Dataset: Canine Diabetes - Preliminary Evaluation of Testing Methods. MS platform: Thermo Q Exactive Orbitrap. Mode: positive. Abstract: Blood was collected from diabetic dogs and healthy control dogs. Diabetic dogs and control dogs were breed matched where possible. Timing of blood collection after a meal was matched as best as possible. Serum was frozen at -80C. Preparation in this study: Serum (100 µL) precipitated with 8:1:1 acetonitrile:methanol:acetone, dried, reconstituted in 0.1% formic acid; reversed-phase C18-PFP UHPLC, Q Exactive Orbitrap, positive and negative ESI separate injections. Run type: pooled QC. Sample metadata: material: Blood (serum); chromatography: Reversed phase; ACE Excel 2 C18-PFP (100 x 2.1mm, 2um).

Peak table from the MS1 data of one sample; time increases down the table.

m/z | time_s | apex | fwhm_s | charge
131.974 | 35 | 1.9e5 | 32 | -
147.989 | 35 | 1.8e5 | 3 | -
135.494 | 35 | 1.8e5 | 2 | -
176.980 | 35 | 1.8e5 | 3 | -
123.013 | 35 | 1.7e5 | 2 | -
126.937 | 35 | 1.6e5 | 2 | -
312.859 | 35 | 1.5e5 | 2 | -
273.954 | 35 | 1.5e5 | 2 | -
134.997 | 35 | 1.3e5 | 2 | -
174.025 | 35 | 1.3e5 | 2 | -
123.502 | 35 | 1.2e5 | 2 | -
72.009 | 35 | 1.1e5 | 1 | -
163.965 | 35 | 1.1e5 | 28 | -
158.971 | 35 | 1.0e5 | 5 | -
248.900 | 35 | 1.0e5 | 2 | -
88.990 | 35 | 9.7e4 | 2 | -
242.934 | 35 | 9.6e4 | 2 | -
88.525 | 36 | 2.3e5 | 4 | -
88.521 | 36 | 1.5e5 | 3 | -
100.932 | 36 | 1.5e5 | 8 | -
199.996 | 36 | 1.5e5 | 3 | -
116.002 | 36 | 1.4e5 | 2 | -
164.948 | 36 | 1.3e5 | 9 | -
102.518 | 36 | 1.2e5 | 3 | -
104.030 | 36 | 1.2e5 | 2 | -
164.024 | 36 | 1.2e5 | 1 | -
111.976 | 36 | 1.0e5 | 2 | -
144.982 | 36 | 2.7e5 | 2 | -
160.972 | 36 | 1.6e5 | 25 | -
146.980 | 36 | 1.5e5 | 2 | -
187.986 | 36 | 1.4e5 | 7 | -
168.024 | 36 | 1.2e5 | 3 | -
146.937 | 36 | 1.2e5 | 6 | -
127.039 | 36 | 1.1e5 | 33 | -
135.945 | 36 | 2.6e5 | 24 | -
115.086 | 37 | 7.3e5 | 2 | 1
128.070 | 37 | 6.5e5 | 2 | 1
127.080 | 37 | 2.5e5 | 2 | -
146.081 | 37 | 1.4e5 | 2 | -
185.089 | 38 | 1.7e5 | 2 | -
104.992 | 38 | 1.0e5 | 1 | -
153.121 | 38 | 6.9e5 | 2 | 1
175.124 | 38 | 3.8e5 | 2 | -
161.087 | 38 | 2.5e5 | 2 | -
152.946 | 38 | 2.4e5 | 4 | -
155.079 | 38 | 1.8e5 | 2 | -
227.137 | 38 | 1.6e5 | 2 | -
191.097 | 38 | 1.4e5 | 2 | -
279.151 | 38 | 9.8e4 | 2 | -
145.113 | 38 | 5.1e5 | 2 | -
159.129 | 38 | 4.1e5 | 2 | 1
204.960 | 38 | 3.5e5 | 3 | -
197.127 | 38 | 1.7e5 | 2 | -
249.140 | 38 | 1.4e5 | 2 | -
122.079 | 38 | 1.4e5 | 3 | -
175.102 | 39 | 1.7e5 | 2 | -
211.142 | 39 | 1.6e5 | 2 | -
263.156 | 39 | 1.5e5 | 2 | -
272.946 | 39 | 1.3e5 | 3 | -
103.019 | 39 | 1.1e5 | 3 | -
210.977 | 39 | 7.1e5 | 2 | -
108.063 | 39 | 3.0e5 | 4 | -
137.057 | 39 | 2.7e5 | 2 | -
262.991 | 39 | 2.1e5 | 2 | -
308.987 | 39 | 1.9e5 | 3 | -
367.018 | 39 | 1.8e5 | 2 | -
109.058 | 39 | 1.8e5 | 3 | -
149.115 | 39 | 1.6e5 | 3 | -
361.000 | 39 | 1.4e5 | 2 | -
141.989 | 39 | 1.2e5 | 2 | -
152.992 | 39 | 1.1e5 | 2 | -
333.069 | 39 | 1.1e5 | 2 | -
136.057 | 39 | 1.1e5 | 2 | -
506.084 | 39 | 1.0e5 | 2 | -
299.030 | 39 | 6.9e5 | 2 | -
118.066 | 39 | 6.9e5 | 2 | -
161.055 | 39 | 6.8e5 | 2 | -
230.042 | 39 | 6.5e5 | 2 | -
351.044 | 39 | 6.3e5 | 2 | 1
88.068 | 39 | 6.1e5 | 2 | -
318.096 | 39 | 6.0e5 | 2 | -
334.069 | 39 | 5.8e5 | 2 | -
282.056 | 39 | 5.6e5 | 2 | -
194.003 | 39 | 5.5e5 | 2 | -
241.000 | 39 | 4.0e5 | 3 | -
403.058 | 39 | 3.9e5 | 2 | -
439.098 | 39 | 3.9e5 | 2 | -
386.083 | 39 | 3.6e5 | 2 | -
438.097 | 39 | 2.7e5 | 2 | -
123.063 | 39 | 2.5e5 | 3 | -
491.111 | 39 | 2.5e5 | 2 | -
455.071 | 39 | 2.4e5 | 2 | -
350.043 | 39 | 2.4e5 | 2 | -
246.016 | 39 | 2.2e5 | 2 | -
298.030 | 39 | 2.2e5 | 2 | -
315.004 | 39 | 2.0e5 | 2 | -
135.099 | 39 | 2.0e5 | 3 | -
121.083 | 39 | 2.0e5 | 3 | -
177.028 | 39 | 2.0e5 | 2 | -
107.068 | 39 | 1.8e5 | 2 | -
543.125 | 39 | 1.7e5 | 2 | -
402.057 | 39 | 1.7e5 | 2 | -
109.041 | 39 | 1.6e5 | 2 | -
317.095 | 39 | 1.6e5 | 2 | -
507.085 | 39 | 1.5e5 | 1 | -
527.152 | 39 | 1.5e5 | 1 | -
265.081 | 39 | 1.5e5 | 2 | -
454.070 | 39 | 1.5e5 | 1 | -
419.031 | 39 | 1.4e5 | 2 | -
526.150 | 39 | 1.3e5 | 2 | -
108.074 | 39 | 1.3e5 | 3 | -
559.099 | 39 | 1.3e5 | 2 | -
594.138 | 39 | 1.2e5 | 2 | -
611.113 | 39 | 1.0e5 | 2 | -
74.002 | 39 | 1.0e5 | 2 | -
579.165 | 39 | 9.6e4 | 2 | -
266.082 | 39 | 7.5e5 | 2 | -
387.084 | 39 | 6.8e5 | 2 | 1
371.110 | 39 | 6.6e5 | 2 | 1
370.109 | 39 | 4.0e5 | 2 | -
423.124 | 39 | 3.8e5 | 2 | 1
165.013 | 39 | 3.6e5 | 3 | -
256.973 | 39 | 3.5e5 | 3 | -
126.016 | 39 | 3.3e5 | 2 | -
422.123 | 39 | 2.5e5 | 2 | -
94.047 | 39 | 2.2e5 | 2 | -
475.138 | 39 | 2.2e5 | 2 | -
152.069 | 39 | 2.2e5 | 2 | -
137.019 | 39 | 2.1e5 | 3 | -
83.022 | 39 | 2.0e5 | 3 | -
293.014 | 39 | 2.0e5 | 2 | -
137.078 | 39 | 1.8e5 | 3 | -
474.137 | 39 | 1.8e5 | 2 | -
490.110 | 39 | 1.7e5 | 2 | -
345.027 | 39 | 1.6e5 | 2 | -
595.139 | 39 | 1.5e5 | 1 | -
213.068 | 39 | 1.5e5 | 2 | -
119.061 | 39 | 1.5e5 | 3 | -
542.124 | 39 | 1.5e5 | 1 | -
151.094 | 39 | 1.3e5 | 3 | -
369.109 | 39 | 1.3e5 | 2 | -
647.152 | 39 | 1.2e5 | 1 | -
106.078 | 39 | 1.2e5 | 2 | -
117.065 | 39 | 1.2e5 | 3 | -
95.043 | 39 | 1.1e5 | 2 | -
153.031 | 39 | 1.1e5 | 2 | -
109.027 | 39 | 1.0e5 | 2 | -
646.151 | 39 | 1.0e5 | 1 | -
149.078 | 39 | 1.0e5 | 3 | -
257.057 | 39 | 1.0e5 | 2 | -
241.084 | 39 | 1.0e5 | 2 | -
239.999 | 39 | 1.0e5 | 2 | -
188.987 | 40 | 7.2e5 | 3 | -
125.090 | 40 | 3.4e5 | 3 | -
80.068 | 40 | 2.7e5 | 3 | -
141.072 | 40 | 1.0e5 | 7 | -
136.973 | 40 | 6.9e5 | 3 | -
168.093 | 40 | 6.2e5 | 2 | -
154.984 | 40 | 5.2e5 | 3 | -
182.108 | 40 | 2.8e5 | 1 | -
184.066 | 40 | 2.5e5 | 2 | -
272.120 | 40 | 2.1e5 | 2 | -
220.106 | 40 | 2.1e5 | 2 | -
170.956 | 40 | 2.0e5 | 3 | -
234.122 | 40 | 1.4e5 | 1 | -
176.964 | 40 | 9.9e4 | 3 | -
126.085 | 40 | 9.7e4 | 4 | -
198.082 | 40 | 9.6e4 | 1 | -
286.135 | 40 | 9.5e4 | 1 | -
193.972 | 40 | 2.7e5 | 3 | -
235.090 | 40 | 2.6e5 | 1 | -
253.047 | 40 | 2.3e5 | 1 | -
225.063 | 40 | 1.3e5 | 1 | -
259.055 | 40 | 1.3e5 | 1 | -
291.162 | 40 | 1.2e5 | 1 | -
229.082 | 40 | 6.2e5 | 2 | -
247.039 | 40 | 5.8e5 | 1 | -
187.135 | 40 | 5.5e5 | 1 | -
199.124 | 40 | 4.0e5 | 1 | -
239.148 | 40 | 1.8e5 | 1 | -
245.129 | 40 | 1.2e5 | 1 | -
192.083 | 40 | 1.2e5 | 1 | -
157.073 | 40 | 1.2e5 | 2 | -
186.134 | 40 | 1.1e5 | 1 | -
192.109 | 41 | 4.7e5 | 1 | -
112.058 | 41 | 3.5e5 | 1 | -
234.142 | 41 | 3.0e5 | 1 | -
148.998 | 41 | 1.4e5 | 2 | -
258.957 | 41 | 1.3e5 | 2 | -
104.992 | 41 | 1.1e5 | 2 | -
245.056 | 41 | 9.6e4 | 2 | -
192.116 | 41 | 3.6e5 | 2 | -
203.109 | 41 | 3.4e5 | 1 | -
140.020 | 41 | 1.6e5 | 2 | -
253.148 | 41 | 1.2e5 | 2 | -
211.126 | 41 | 9.6e4 | 2 | -
122.027 | 41 | 6.6e5 | 2 | -
208.084 | 41 | 3.1e5 | 2 | -
379.217 | 41 | 2.6e5 | 1 | 1
166.017 | 41 | 2.5e5 | 2 | -
163.116 | 41 | 1.6e5 | 1 | -
257.071 | 41 | 1.6e5 | 2 | -
180.126 | 41 | 1.3e5 | 1 | -
395.190 | 41 | 1.1e5 | 1 | -
206.081 | 41 | 5.6e5 | 2 | 2
271.060 | 41 | 5.2e5 | 2 | -
176.115 | 41 | 3.7e5 | 2 | -
111.039 | 41 | 3.0e5 | 3 | -
186.956 | 41 | 2.3e5 | 3 | -
186.980 | 41 | 2.2e5 | 3 | -
145.487 | 41 | 2.0e5 | 2 | -
269.975 | 41 | 1.6e5 | 2 | -
154.559 | 41 | 1.6e5 | 2 | -
190.002 | 41 | 1.5e5 | 4 | -
153.555 | 41 | 1.5e5 | 2 | -
286.025 | 41 | 1.4e5 | 2 | -
151.052 | 41 | 1.4e5 | 2 | -
101.528 | 41 | 1.3e5 | 3 | -
175.470 | 41 | 1.2e5 | 2 | -
97.991 | 41 | 1.1e5 | 3 | -
100.931 | 41 | 9.6e4 | 3 | -
292.197 | 41 | 7.8e5 | 2 | 1
118.942 | 41 | 7.8e5 | 3 | -
70.013 | 41 | 6.5e5 | 2 | -
169.098 | 41 | 5.0e5 | 2 | -
132.030 | 41 | 4.4e5 | 1 | -
287.032 | 41 | 4.4e5 | 2 | 1
132.070 | 41 | 3.8e5 | 2 | -
133.076 | 41 | 3.1e5 | 2 | -
135.945 | 41 | 2.2e5 | 3 | -
233.122 | 41 | 2.2e5 | 1 | -
86.065 | 41 | 2.1e5 | 2 | -
176.971 | 41 | 2.0e5 | 4 | -
151.087 | 41 | 1.8e5 | 2 | -
203.128 | 41 | 1.7e5 | 2 | -
143.052 | 41 | 1.7e5 | 2 | -
136.482 | 41 | 1.4e5 | 2 | -
147.990 | 41 | 1.2e5 | 3 | -
186.101 | 41 | 1.2e5 | 2 | -
70.065 | 41 | 1.1e5 | 2 | -
200.013 | 41 | 1.0e5 | 1 | -
156.995 | 41 | 9.6e4 | 2 | -
102.034 | 42 | 6.9e5 | 3 | -
192.074 | 42 | 5.2e5 | 1 | -
162.044 | 42 | 4.0e5 | 2 | 2
150.536 | 42 | 4.0e5 | 2 | -
133.544 | 42 | 2.9e5 | 2 | -
198.000 | 42 | 2.5e5 | 2 | -
249.095 | 42 | 2.0e5 | 1 | -
142.962 | 42 | 1.6e5 | 3 | -
329.942 | 42 | 1.5e5 | 2 | -
199.996 | 42 | 1.4e5 | 2 | -
113.054 | 42 | 1.3e5 | 2 | -
79.520 | 42 | 1.3e5 | 3 | -
98.512 | 42 | 3.8e5 | 3 | -
294.905 | 42 | 2.2e5 | 2 | -
157.974 | 42 | 2.1e5 | 3 | -
177.979 | 42 | 1.8e5 | 3 | -
176.980 | 42 | 1.6e5 | 2 | -
184.544 | 42 | 1.4e5 | 1 | -
175.538 | 42 | 1.4e5 | 1 | -
140.053 | 42 | 1.2e5 | 2 | -
183.524 | 42 | 1.2e5 | 1 | -
164.948 | 42 | 1.0e5 | 3 | -
136.953 | 42 | 5.2e5 | 3 | -
112.007 | 42 | 3.6e5 | 2 | -
132.520 | 42 | 3.5e5 | 1 | -
200.995 | 42 | 2.6e5 | 3 | -
184.969 | 42 | 2.3e5 | 2 | -
140.506 | 42 | 1.9e5 | 2 | -
128.998 | 42 | 1.8e5 | 1 | -
82.537 | 42 | 1.6e5 | 3 | -
161.969 | 42 | 1.6e5 | 3 | -
207.985 | 42 | 1.5e5 | 2 | -
105.547 | 42 | 1.2e5 | 2 | -
152.082 | 42 | 7.2e5 | 2 | 1
91.027 | 42 | 4.8e5 | 3 | -
148.004 | 42 | 4.5e5 | 2 | -
139.963 | 42 | 3.7e5 | 3 | -
106.992 | 42 | 2.6e5 | 3 | -
131.501 | 42 | 2.1e5 | 2 | -
183.988 | 42 | 1.5e5 | 3 | -
143.958 | 42 | 1.4e5 | 3 | -
130.017 | 42 | 1.3e5 | 2 | -
123.515 | 42 | 1.1e5 | 2 | -
182.092 | 42 | 1.1e5 | 2 | -
160.972 | 42 | 9.9e4 | 3 | -
130.008 | 42 | 6.5e5 | 4 | -
81.521 | 42 | 5.8e5 | 3 | -
184.985 | 42 | 5.4e5 | 3 | 1
171.089 | 42 | 4.4e5 | 2 | -
148.018 | 42 | 3.9e5 | 4 | -
100.033 | 42 | 3.1e5 | 3 | -
403.092 | 42 | 3.0e5 | 1 | 1
134.987 | 42 | 2.8e5 | 3 | -
180.076 | 42 | 2.8e5 | 2 | -
108.536 | 42 | 2.6e5 | 3 | -
74.023 | 42 | 2.6e5 | 2 | -
143.039 | 42 | 2.0e5 | 4 | -
152.997 | 42 | 1.9e5 | 4 | -
102.013 | 42 | 1.8e5 | 4 | -
97.008 | 42 | 1.7e5 | 4 | -
96.067 | 42 | 1.6e5 | 2 | -
259.059 | 42 | 1.1e5 | 1 | -
220.967 | 42 | 1.0e5 | 2 | -
312.979 | 43 | 7.7e5 | 1 | 1
330.990 | 43 | 6.9e5 | 1 | 1
222.053 | 43 | 5.0e5 | 1 | 2
342.006 | 43 | 3.6e5 | 1 | -
244.986 | 43 | 1.9e5 | 2 | -
92.522 | 43 | 1.9e5 | 3 | -
213.047 | 43 | 1.4e5 | 1 | -
110.009 | 43 | 1.1e5 | 4 | -
177.055 | 43 | 1.0e5 | 1 | -
269.017 | 43 | 6.3e5 | 2 | -
322.034 | 43 | 5.6e5 | 2 | 1
191.013 | 43 | 3.1e5 | 2 | 1
346.949 | 43 | 3.0e5 | 2 | -
216.992 | 43 | 2.7e5 | 2 | -
350.029 | 43 | 2.2e5 | 1 | -
163.018 | 43 | 1.8e5 | 2 | -
364.960 | 43 | 1.8e5 | 2 | -
304.023 | 43 | 1.5e5 | 2 | -
294.039 | 43 | 1.5e5 | 1 | -
478.982 | 43 | 1.1e5 | 1 | -
277.014 | 43 | 1.0e5 | 2 | -
336.049 | 43 | 1.7e5 | 1 | -
207.008 | 43 | 1.3e5 | 2 | -
217.997 | 43 | 1.2e5 | 2 | -
306.039 | 43 | 1.1e5 | 2 | -
254.044 | 43 | 9.8e4 | 2 | -
173.002 | 43 | 9.5e4 | 2 | -
156.026 | 43 | 2.8e5 | 2 | -
256.984 | 43 | 1.2e5 | 2 | -
174.007 | 43 | 1.1e5 | 2 | -
106.086 | 43 | 1.0e5 | 2 | -
252.968 | 44 | 2.6e5 | 1 | -
284.979 | 44 | 2.1e5 | 2 | -
204.017 | 44 | 1.5e5 | 3 | -
154.047 | 44 | 2.3e5 | 2 | -
229.060 | 44 | 1.0e5 | 2 | -
114.055 | 44 | 2.6e5 | 10 | -
263.111 | 45 | 1.9e5 | 2 | 1
84.044 | 45 | 1.4e5 | 5 | -
170.042 | 45 | 3.0e5 | 2 | -
151.937 | 45 | 2.2e5 | 5 | -
130.050 | 46 | 7.3e5 | 3 | 1
149.940 | 46 | 7.2e5 | 4 | -
121.570 | 46 | 5.3e5 | 4 | -
168.960 | 46 | 1.2e5 | 3 | -
145.945 | 46 | 1.1e5 | 3 | -
131.930 | 46 | 5.7e5 | 4 | -
212.102 | 46 | 5.4e5 | 4 | -
150.112 | 46 | 4.0e5 | 2 | -
198.084 | 46 | 3.9e5 | 2 | -
120.077 | 46 | 3.8e5 | 4 | -
133.926 | 46 | 1.6e5 | 4 | -
126.924 | 46 | 1.4e5 | 4 | -
120.102 | 46 | 2.0e5 | 2 | -
260.055 | 46 | 1.6e5 | 2 | -
108.914 | 46 | 1.4e5 | 4 | -
113.071 | 46 | 1.7e5 | 2 | -
177.099 | 46 | 1.1e5 | 2 | -
162.007 | 47 | 3.8e5 | 64 | -
167.074 | 47 | 1.5e5 | 2 | -
177.007 | 47 | 2.9e5 | 2 | -
185.023 | 47 | 1.6e5 | 40 | -
164.128 | 47 | 1.3e5 | 2 | -
192.979 | 47 | 1.1e5 | 2 | -
95.523 | 47 | 1.6e5 | 2 | -
104.528 | 47 | 1.5e5 | 2 | -
86.060 | 47 | 6.4e5 | 3 | 1
142.961 | 47 | 1.3e5 | 2 | -
177.979 | 49 | 2.0e5 | 54 | -
115.087 | 49 | 1.4e5 | 2 | -
158.961 | 50 | 7.8e5 | 64 | -
113.964 | 50 | 6.5e5 | 65 | -
186.956 | 50 | 2.2e5 | 58 | -
183.988 | 50 | 1.7e5 | 65 | -
138.052 | 51 | 4.6e5 | 2 | -
139.963 | 51 | 4.0e5 | 65 | -
70.065 | 51 | 3.1e5 | 2 | -
186.980 | 51 | 2.7e5 | 65 | -
176.972 | 51 | 2.2e5 | 63 | -
135.945 | 51 | 2.1e5 | 65 | -
161.969 | 51 | 1.7e5 | 65 | -
200.995 | 52 | 2.7e5 | 38 | -
140.962 | 52 | 9.7e4 | 65 | -
142.962 | 52 | 1.4e5 | 5 | -
157.974 | 52 | 2.5e5 | 65 | -
156.042 | 52 | 1.4e5 | 5 | -
82.026 | 53 | 1.5e5 | 30 | -
184.985 | 53 | 5.9e5 | 65 | -
139.067 | 53 | 1.8e5 | 2 | -
142.962 | 53 | 1.6e5 | 6 | -
173.051 | 53 | 1.1e5 | 2 | -
195.968 | 53 | 9.9e4 | 64 | -
252.174 | 53 | 1.7e5 | 1 | -
100.932 | 53 | 1.0e5 | 65 | -
269.183 | 53 | 9.9e4 | 1 | -
